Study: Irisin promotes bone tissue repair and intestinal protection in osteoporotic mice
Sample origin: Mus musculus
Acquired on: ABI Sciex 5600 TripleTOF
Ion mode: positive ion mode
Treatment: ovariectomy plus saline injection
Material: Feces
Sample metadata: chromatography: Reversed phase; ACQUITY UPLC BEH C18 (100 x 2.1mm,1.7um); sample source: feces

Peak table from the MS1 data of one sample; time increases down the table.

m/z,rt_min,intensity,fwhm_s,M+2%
270.1819,1.89,9.3e5,9,-
316.1511,1.89,9.2e5,40,-
244.1186,1.90,7.8e6,5,-
280.1663,1.90,7.3e6,5,-
279.1713,1.90,2.2e6,5,-
171.1130,1.90,1.8e6,6,-
389.1355,1.90,1.7e6,4,-
175.0604,1.90,1.4e6,13,-
238.1190,1.90,1.4e6,6,-
312.1926,1.90,1.2e6,19,-
322.1769,1.90,1.1e6,6,-
209.0925,1.90,1.1e6,30,-
396.1765,1.90,9.3e5,4,-
235.1447,1.90,9.3e5,11,-
265.1190,1.90,9.3e5,22,-
331.1508,1.90,8.7e5,14,-
131.0494,1.91,4.7e6,5,-
149.0600,1.91,4.2e6,5,-
282.1931,1.91,3.1e6,4,-
341.1573,1.91,2.5e6,4,-
167.0837,1.91,1.9e6,5,-
311.1245,1.91,1.3e6,7,-
77.0392,1.91,1.0e6,7,-
318.2029,1.91,1.0e6,10,-
212.1034,1.91,9.9e5,10,-
375.2244,1.91,9.1e5,6,-
200.0921,1.92,6.4e6,6,-
258.2182,1.92,6.2e6,5,-
213.1350,1.92,3.0e6,6,-
404.2401,1.92,2.6e6,6,-
363.1417,1.92,2.5e6,5,-
295.1297,1.92,1.8e6,9,-
334.1613,1.92,1.5e6,8,-
281.1072,1.92,1.1e6,3,-
324.1670,1.92,9.9e5,3,-
195.1496,1.94,5.9e6,7,-
246.1454,1.94,5.0e6,9,-
232.1185,1.94,4.3e6,9,-
168.0294,1.94,4.2e6,11,-
257.1578,1.94,1.9e6,5,-
322.1300,1.94,1.5e6,5,-
294.1818,1.95,7.3e6,5,-
188.0380,1.95,5.4e6,6,-
253.1551,1.95,2.4e6,9,-
272.1248,1.95,2.0e6,10,-
522.7477,1.95,1.4e6,4,-
221.0925,1.95,1.2e6,15,-
384.1159,1.95,1.1e6,4,-
276.1563,1.95,1.0e6,14,-
267.1346,1.96,3.2e6,12,-
441.1875,1.96,2.3e6,10,-
337.1624,1.96,2.2e6,5,-
274.1116,1.96,1.7e6,5,-
201.1714,1.96,1.1e6,4,-
328.2235,1.96,9.3e5,6,-
272.0958,1.96,8.9e5,4,-
224.0922,1.97,3.2e6,7,-
269.1866,1.97,1.9e6,8,-
323.1342,1.97,1.5e6,4,-
302.1242,1.97,1.4e6,6,-
220.1088,1.97,9.9e5,4,-
218.1525,1.97,9.2e5,3,-
227.1032,1.98,4.6e6,14,-
281.1501,1.98,3.1e6,9,-
227.1270,1.98,2.0e6,11,-
277.1919,1.98,1.7e6,5,-
409.1951,1.98,1.1e6,4,-
125.0712,1.98,1.0e6,7,-
154.0502,1.99,5.6e6,7,-
338.1721,1.99,5.3e6,5,-
203.0554,1.99,4.9e6,7,-
160.0971,1.99,3.2e6,5,-
234.1242,1.99,2.8e6,5,-
156.0658,1.99,2.1e6,10,-
291.1460,1.99,2.0e6,5,-
195.1133,1.99,1.8e6,7,-
159.1495,1.99,1.6e6,4,-
261.0988,1.99,1.1e6,5,-
151.0868,1.99,1.1e6,7,-
340.1877,1.99,1.1e6,19,-
185.0449,1.99,9.6e5,6,-
298.1294,2.00,7.4e6,7,-
342.2033,2.00,3.0e6,4,-
330.1668,2.00,2.8e6,7,-
260.1608,2.00,2.5e6,12,-
87.0811,2.00,2.4e6,5,-
202.1078,2.00,2.2e6,9,-
280.1188,2.00,2.1e6,7,-
152.0709,2.00,2.0e6,12,-
150.0496,2.00,1.4e6,5,-
242.1020,2.00,1.4e6,9,-
183.0770,2.00,1.3e6,10,-
159.0549,2.00,1.3e6,5,-
143.1181,2.00,1.3e6,12,-
254.1505,2.00,1.3e6,17,-
247.1119,2.00,1.2e6,8,-
273.1089,2.00,1.2e6,11,-
395.2039,2.00,1.1e6,11,-
312.1561,2.00,1.0e6,20,-
374.2296,2.00,1.0e6,5,-
224.1399,2.00,1.0e6,5,-
236.0958,2.00,9.9e5,6,-
226.1079,2.01,5.6e6,8,-
132.0658,2.01,3.9e6,7,-
170.0815,2.01,3.9e6,14,-
195.1232,2.01,2.2e6,13,-
284.1248,2.01,2.0e6,5,-
195.0655,2.01,1.1e6,63,-
324.2389,2.03,7.6e6,4,-
219.1345,2.03,5.3e6,14,-
364.2240,2.03,1.9e6,5,-
251.1506,2.03,1.6e6,9,-
268.1374,2.03,1.4e6,6,-
560.2582,2.03,1.0e6,3,-
385.2089,2.03,1.0e6,6,-
183.0340,2.03,9.8e5,4,-
626.7948,2.03,9.5e5,4,-
252.1235,2.04,2.0e6,8,-
206.1181,2.04,2.0e6,5,-
241.1552,2.04,1.9e6,16,-
216.1236,2.04,9.4e5,20,-
125.1077,2.04,9.2e5,6,-
158.0815,2.05,5.5e6,9,-
239.1872,2.05,3.4e6,5,-
248.1146,2.05,2.8e6,6,-
223.1446,2.05,2.3e6,18,-
234.1346,2.05,1.8e6,11,-
304.1664,2.05,1.5e6,8,-
218.1029,2.05,1.1e6,16,-
315.1671,2.05,9.9e5,6,-
271.1658,2.05,8.7e5,38,-
203.1395,2.06,4.8e6,12,-
479.2319,2.06,3.1e6,6,-
170.1291,2.06,2.3e6,6,-
154.0978,2.06,1.5e6,6,-
293.1616,2.06,1.4e6,6,-
295.1774,2.06,1.4e6,5,-
311.1722,2.06,1.0e6,11,-
235.1082,2.06,9.5e5,14,-
237.1240,2.07,2.5e6,9,-
293.1863,2.07,1.9e6,12,-
319.1411,2.07,1.9e6,5,-
370.6566,2.07,1.4e6,4,-
413.2404,2.07,9.3e5,4,-
155.0705,2.07,9.3e5,12,-
186.1129,2.08,3.1e6,6,-
281.1000,2.08,2.2e6,4,-
161.0762,2.08,1.7e6,4,-
321.1454,2.08,1.2e6,6,-
315.1827,2.08,1.0e6,4,-
312.2036,2.08,9.6e5,4,-
325.1404,2.08,9.3e5,13,-
375.1883,2.08,8.7e5,33,-
140.0708,2.09,3.0e6,9,-
485.3598,2.09,2.9e6,4,-
175.1234,2.09,2.1e6,8,-
336.1928,2.09,2.1e6,6,-
270.1344,2.09,1.9e6,6,-
333.1779,2.09,1.8e6,4,-
238.0942,2.09,1.5e6,6,-
259.1660,2.09,9.7e5,6,-
173.0925,2.09,8.8e5,40,-
429.2240,2.11,6.7e6,5,-
208.0610,2.11,5.0e6,8,-
390.1783,2.11,3.6e6,4,-
258.1707,2.11,2.5e6,4,-
216.0872,2.11,2.1e6,8,-
316.1401,2.11,2.0e6,6,-
357.2140,2.11,1.7e6,14,-
264.1021,2.11,1.7e6,4,-
348.1774,2.11,1.6e6,8,-
437.2405,2.11,1.6e6,4,-
283.1661,2.11,1.4e6,10,-
208.1336,2.11,1.3e6,6,-
253.1440,2.11,1.2e6,8,-
343.1986,2.11,1.1e6,6,-
290.1719,2.11,1.1e6,24,-
235.1331,2.11,1.0e6,6,-
298.1407,2.11,9.7e5,10,-
252.1100,2.11,9.6e5,9,-
311.1610,2.12,8.1e6,4,-
274.2020,2.12,5.1e6,4,-
232.1550,2.12,3.5e6,6,-
387.1882,2.12,1.9e6,11,-
277.1766,2.12,1.4e6,6,-
239.1761,2.12,1.4e6,8,-
306.1668,2.12,1.3e6,6,-
337.2129,2.12,9.5e5,3,-
383.2299,2.12,9.4e5,4,-
238.1557,2.13,2.2e6,5,-
187.1445,2.13,1.6e6,6,-
165.1390,2.13,1.2e6,9,-
250.1920,2.13,1.1e6,6,-
201.0762,2.13,9.3e5,9,-
417.1991,2.14,5.6e6,7,-
167.0455,2.14,5.4e6,8,-
369.1829,2.14,4.5e6,4,-
180.1023,2.14,4.2e6,7,-
221.1702,2.14,3.4e6,4,-
247.1444,2.14,3.1e6,4,-
